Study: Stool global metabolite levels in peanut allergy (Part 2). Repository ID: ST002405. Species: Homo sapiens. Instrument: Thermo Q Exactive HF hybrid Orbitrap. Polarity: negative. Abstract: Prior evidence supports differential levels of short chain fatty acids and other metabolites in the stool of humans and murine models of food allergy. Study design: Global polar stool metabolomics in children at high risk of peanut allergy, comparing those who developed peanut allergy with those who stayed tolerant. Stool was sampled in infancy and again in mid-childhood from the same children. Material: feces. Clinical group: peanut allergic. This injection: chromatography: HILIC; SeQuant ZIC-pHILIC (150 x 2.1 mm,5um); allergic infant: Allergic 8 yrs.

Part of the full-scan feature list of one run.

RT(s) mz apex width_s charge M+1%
19 134.035 1.0e5 6 - -
19 150.067 9.5e4 8 - -
19 133.051 9.3e4 6 - -
19 82.029 9.3e4 8 - -
19 121.051 8.4e4 8 - -
19 68.013 7.7e4 6 - -
19 113.035 6.7e4 16 - -
19 147.067 6.3e4 5 - -
19 157.051 6.3e4 6 - -
19 175.062 6.1e4 6 - -
19 186.078 5.8e4 6 - -
19 149.047 5.5e4 8 - -
19 131.036 4.8e4 9 - -
19 108.020 4.2e4 8 - -
19 146.024 4.1e4 26 - -
22 145.051 1.0e5 6 - -
22 138.067 6.2e4 8 - -
22 80.964 4.6e4 42 - -
23 89.008 9.7e4 13 - -
23 174.986 5.7e4 10 - -
23 92.033 4.2e4 24 - -
25 111.056 4.5e4 6 - -
27 89.039 7.4e4 9 - -
27 116.928 5.8e4 18 - -
28 93.000 5.1e4 18 - -
28 169.098 4.5e4 37 - -
30 114.936 4.2e4 24 - -
33 87.008 8.5e4 8 - -
33 114.935 5.0e4 15 - -
33 105.935 4.2e4 34 - -
34 85.028 5.6e4 29 - -
34 135.045 4.2e4 14 - -
37 87.008 7.8e4 91 - -
42 89.039 4.2e4 8 - -
45 106.040 1.3e5 14 - -
45 115.039 6.1e4 19 - -
56 109.040 4.7e4 25 - -
58 83.024 4.3e4 44 - -
59 91.039 6.5e4 6 - -
59 89.038 5.0e4 8 - -
59 115.039 4.5e4 12 - -
61 114.935 4.7e4 8 - -
65 89.039 4.8e4 36 - -
71 91.039 7.0e4 94 - -
72 169.098 5.5e4 120 - -
72 109.040 5.2e4 25 - -
72 115.039 4.5e4 23 - -
75 109.040 4.2e4 17 - -
76 80.011 7.0e4 67 - -
76 89.008 4.6e4 19 - -
78 127.076 5.4e4 40 - -
85 90.970 9.0e4 81 - -
88 103.998 6.5e4 103 - -
88 114.935 5.2e4 23 - -
94 93.018 4.4e4 31 - -
96 89.008 4.2e4 10 - -
99 114.935 5.0e4 12 - -
103 98.024 8.6e4 65 - -
104 161.045 4.5e4 43 - -
104 89.038 4.4e4 32 - -
108 93.017 4.2e4 59 - -
111 102.055 4.7e4 32 - -
111 92.024 4.2e4 63 - -
115 334.896 9.8e4 138 - -
115 127.076 5.6e4 56 - -
115 93.018 4.8e4 22 - -
120 114.936 4.7e4 11 - -
123 162.960 1.7e5 138 - -
123 130.087 1.4e5 45 - -
123 92.021 9.0e4 117 - -
124 74.990 7.3e4 114 - -
129 93.018 4.6e4 20 - -
130 228.932 2.6e5 134 - -
130 294.904 1.5e5 136 - -
130 272.922 6.6e4 133 - -
133 129.055 4.6e4 33 - -
136 103.998 7.2e4 39 - -
137 122.967 2.7e5 128 - -
140 114.935 4.7e4 17 - -
141 400.868 9.3e4 138 - -
141 95.979 4.4e4 91 1 12
144 80.011 7.6e4 78 - -
145 172.957 4.4e4 134 - -
146 184.967 1.6e5 127 - -
150 90.970 5.3e4 18 - -
154 129.055 4.5e4 23 - -
157 93.018 4.5e4 23 - -
161 557.457 2.4e5 18 1 35
161 453.395 1.1e5 15 1 22
161 439.379 7.9e4 15 - -
161 123.901 5.2e4 21 - -
162 280.241 8.6e4 11 2 48
162 559.474 6.0e4 15 - -
162 465.305 4.8e4 15 1 34
164 411.348 6.0e4 15 - -
164 629.514 4.5e4 14 1 49
165 286.223 1.5e5 14 2 35
165 423.348 1.4e5 15 1 34
165 279.735 9.8e4 18 - -
165 300.140 6.2e4 14 - -
165 397.332 5.7e4 14 - -
165 467.320 5.1e4 14 - -
167 287.230 9.8e4 17 - -
167 337.311 8.3e4 15 1 24
167 555.442 8.1e4 17 - -
167 309.280 5.8e4 13 - -
167 276.210 5.0e4 14 - -
167 254.225 4.6e4 12 - -
167 285.215 4.5e4 8 - -
167 507.315 4.4e4 14 - -
169 321.172 8.1e4 26 - -
169 183.011 4.9e4 11 - -
171 523.310 2.0e5 13 1 34
171 295.138 7.1e4 11 - -
171 290.218 6.4e4 18 2 60
171 309.153 5.8e4 14 - -
171 281.163 4.2e4 7 - -
172 269.249 2.6e5 17 1 16
172 268.205 2.5e5 17 2 30
172 537.289 2.2e5 15 1 35
172 309.127 2.0e5 15 2 41
172 513.289 1.9e5 16 1 31
172 305.176 1.6e5 12 - -
172 301.130 1.5e5 17 2 38
172 299.352 1.4e5 10 - -
172 507.333 1.3e5 41 1 32
172 248.143 1.3e5 14 - -
172 527.268 1.2e5 16 - -
172 539.305 1.2e5 20 1 47
172 509.385 1.1e5 17 1 38
172 308.138 1.0e5 11 - -
172 283.137 1.0e5 14 - -
172 258.191 1.0e5 18 2 37
172 499.310 9.4e4 14 - -
172 521.294 9.3e4 14 1 31
172 317.067 8.4e4 12 - -
172 511.273 7.9e4 14 - -
172 537.325 7.9e4 17 - -
172 497.294 7.8e4 15 - -
172 232.176 7.8e4 20 - -
172 315.127 7.4e4 18 - -
172 323.169 7.3e4 13 - -
172 385.205 7.2e4 12 - -
172 373.169 6.9e4 13 - -
172 555.300 6.6e4 18 - -
172 324.132 5.7e4 11 - -
172 257.183 5.5e4 14 - -
172 535.310 5.3e4 13 - -
172 391.179 5.3e4 14 - -
172 463.343 5.1e4 13 - -
172 295.112 4.9e4 10 - -
172 527.305 4.7e4 13 - -
172 351.254 4.6e4 10 - -
172 669.443 4.3e4 7 - -
174 243.168 2.1e5 18 - -
174 293.213 1.3e5 16 - -
174 553.284 1.1e5 15 - -
174 535.400 1.0e5 16 1 33
174 245.184 1.0e5 15 - -
174 277.210 8.8e4 21 - -
174 553.321 8.4e4 21 - -
174 114.936 8.2e4 53 - -
174 231.669 7.6e4 16 - -
174 303.225 7.4e4 13 - -
174 569.315 7.0e4 16 - -
174 297.335 6.1e4 11 - -
174 279.197 5.9e4 17 - -
174 553.359 5.9e4 9 - -
174 315.109 5.5e4 18 - -
174 335.223 4.9e4 12 - -
174 611.402 4.5e4 12 - -
174 289.711 4.4e4 18 - -
175 267.152 2.5e5 17 2 31
175 515.304 2.3e5 18 1 30
175 253.217 2.2e5 13 - -
175 255.197 2.1e5 15 - -
175 481.354 1.7e5 19 1 30
175 280.205 9.8e4 19 - -
175 289.181 8.9e4 10 - -
175 525.379 8.2e4 6 - -
175 525.252 7.4e4 12 - -
175 489.358 7.3e4 18 - -
175 531.369 6.6e4 15 - -
175 321.243 6.5e4 15 - -
175 106.040 6.5e4 13 - -
175 551.268 6.3e4 18 - -
175 248.080 6.2e4 9 - -
175 303.109 5.1e4 9 - -
175 242.160 4.8e4 16 - -
175 525.289 4.8e4 14 - -
175 323.259 4.6e4 10 - -
177 293.176 2.0e5 13 - -
177 229.152 1.8e5 21 - -
177 247.136 1.8e5 15 2 36
177 303.197 1.4e5 16 - -
177 256.141 1.3e5 14 - -
177 214.112 1.2e5 13 - -
177 288.202 1.1e5 27 - -
177 277.145 1.1e5 19 - -
177 276.157 9.7e4 12 - -
